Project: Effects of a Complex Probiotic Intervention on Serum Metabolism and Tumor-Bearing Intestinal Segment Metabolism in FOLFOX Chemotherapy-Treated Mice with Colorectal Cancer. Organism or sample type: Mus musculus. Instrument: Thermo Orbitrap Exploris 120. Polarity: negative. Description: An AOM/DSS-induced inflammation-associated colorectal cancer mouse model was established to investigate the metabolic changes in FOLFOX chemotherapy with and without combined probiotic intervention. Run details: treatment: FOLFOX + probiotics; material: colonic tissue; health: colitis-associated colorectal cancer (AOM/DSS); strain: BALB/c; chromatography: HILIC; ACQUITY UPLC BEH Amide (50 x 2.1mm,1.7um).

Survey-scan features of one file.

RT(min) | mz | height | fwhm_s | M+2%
1.08 | 311.221 | 1.5e5 | 6 | -
1.08 | 866.462 | 1.5e5 | 3 | -
1.08 | 780.470 | 1.5e5 | 4 | -
1.08 | 162.842 | 1.4e5 | 3 | -
1.08 | 126.987 | 1.4e5 | 10 | -
1.08 | 760.524 | 1.4e5 | 16 | -
1.08 | 804.470 | 1.3e5 | 3 | -
1.08 | 902.515 | 1.3e5 | 3 | -
1.08 | 88.283 | 1.3e5 | 7 | -
1.08 | 85.171 | 1.2e5 | 7 | -
1.08 | 806.481 | 1.1e5 | 3 | -
1.09 | 816.528 | 1.5e6 | 14 | -
1.09 | 818.541 | 1.1e6 | 14 | -
1.09 | 842.543 | 4.9e5 | 11 | -
1.09 | 369.059 | 4.7e5 | 4 | -
1.09 | 427.260 | 4.3e5 | 5 | 31
1.09 | 96.922 | 4.1e5 | 20 | -
1.09 | 840.530 | 4.1e5 | 9 | -
1.09 | 367.043 | 3.8e5 | 5 | -
1.09 | 798.551 | 2.5e5 | 14 | -
1.09 | 736.526 | 2.3e5 | 7 | -
1.09 | 870.566 | 2.0e5 | 14 | -
1.09 | 80.279 | 1.9e5 | 8 | -
1.09 | 800.533 | 1.7e5 | 12 | -
1.09 | 878.516 | 1.7e5 | 6 | 99
1.09 | 828.564 | 1.6e5 | 3 | -
1.09 | 130.889 | 1.2e5 | 6 | -
1.09 | 85.393 | 1.1e5 | 7 | -
1.10 | 328.077 | 1.4e5 | 3 | -
1.10 | 144.869 | 1.3e5 | 3 | -
1.10 | 197.021 | 1.2e5 | 20 | -
1.11 | 200.056 | 5.2e5 | 10 | -
1.11 | 281.014 | 3.4e5 | 5 | -
1.11 | 152.035 | 1.4e5 | 7 | -
1.13 | 284.087 | 3.0e5 | 9 | -
1.13 | 1049.017 | 2.4e5 | 3 | -
1.13 | 498.323 | 2.1e5 | 13 | -
1.13 | 110.024 | 2.0e5 | 9 | -
1.13 | 834.675 | 1.9e5 | 3 | -
1.13 | 355.982 | 1.8e5 | 9 | -
1.13 | 783.667 | 1.8e5 | 5 | -
1.13 | 208.974 | 1.7e5 | 5 | -
1.13 | 1048.020 | 1.6e5 | 13 | -
1.13 | 977.348 | 1.5e5 | 13 | -
1.13 | 281.018 | 1.4e5 | 7 | -
1.13 | 209.002 | 1.3e5 | 9 | -
1.14 | 140.975 | 9.5e5 | 7 | -
1.14 | 838.003 | 9.2e5 | 14 | 45
1.14 | 142.972 | 8.8e5 | 5 | -
1.14 | 195.975 | 8.0e5 | 5 | -
1.14 | 70.946 | 7.3e5 | 15 | -
1.14 | 836.006 | 6.0e5 | 14 | -
1.14 | 193.978 | 5.4e5 | 6 | -
1.14 | 836.672 | 5.2e5 | 11 | -
1.14 | 695.995 | 5.2e5 | 9 | -
1.14 | 693.999 | 4.7e5 | 6 | -
1.14 | 695.329 | 4.4e5 | 8 | -
1.14 | 87.972 | 4.3e5 | 7 | -
1.14 | 320.064 | 3.5e5 | 9 | -
1.14 | 979.345 | 3.2e5 | 14 | -
1.14 | 693.333 | 3.1e5 | 6 | -
1.14 | 785.001 | 3.1e5 | 8 | -
1.14 | 1016.012 | 2.9e5 | 7 | -
1.14 | 97.965 | 2.8e5 | 5 | -
1.14 | 872.673 | 2.7e5 | 9 | -
1.14 | 329.481 | 2.6e5 | 3 | -
1.14 | 873.339 | 2.6e5 | 6 | -
1.14 | 942.011 | 2.5e5 | 13 | -
1.14 | 356.981 | 2.5e5 | 3 | -
1.14 | 784.334 | 2.4e5 | 13 | -
1.14 | 692.668 | 2.3e5 | 13 | -
1.14 | 328.483 | 2.2e5 | 5 | -
1.14 | 697.993 | 2.1e5 | 7 | -
1.14 | 499.654 | 2.0e5 | 12 | -
1.14 | 782.338 | 1.9e5 | 5 | -
1.14 | 462.987 | 1.9e5 | 5 | -
1.14 | 928.340 | 1.9e5 | 4 | -
1.14 | 658.664 | 1.9e5 | 7 | -
1.14 | 623.994 | 1.9e5 | 7 | -
1.14 | 926.343 | 1.8e5 | 5 | -
1.14 | 605.659 | 1.8e5 | 4 | -
1.14 | 677.663 | 1.8e5 | 5 | -
1.14 | 875.336 | 1.7e5 | 7 | -
1.14 | 515.990 | 1.7e5 | 5 | -
1.14 | 802.667 | 1.6e5 | 13 | -
1.14 | 123.949 | 1.6e5 | 7 | -
1.14 | 659.995 | 1.5e5 | 4 | -
1.14 | 497.657 | 1.5e5 | 5 | -
1.14 | 944.677 | 1.5e5 | 5 | -
1.14 | 676.331 | 1.4e5 | 4 | -
1.14 | 500.320 | 1.4e5 | 4 | -
1.14 | 125.946 | 1.4e5 | 4 | -
1.14 | 876.001 | 1.3e5 | 7 | -
1.14 | 674.999 | 1.3e5 | 4 | -
1.14 | 800.668 | 1.3e5 | 5 | -
1.14 | 330.479 | 1.3e5 | 8 | -
1.14 | 927.672 | 1.3e5 | 3 | -
1.15 | 72.943 | 5.2e5 | 15 | -
1.15 | 1050.015 | 4.7e5 | 7 | 108
1.15 | 838.669 | 4.6e5 | 14 | -
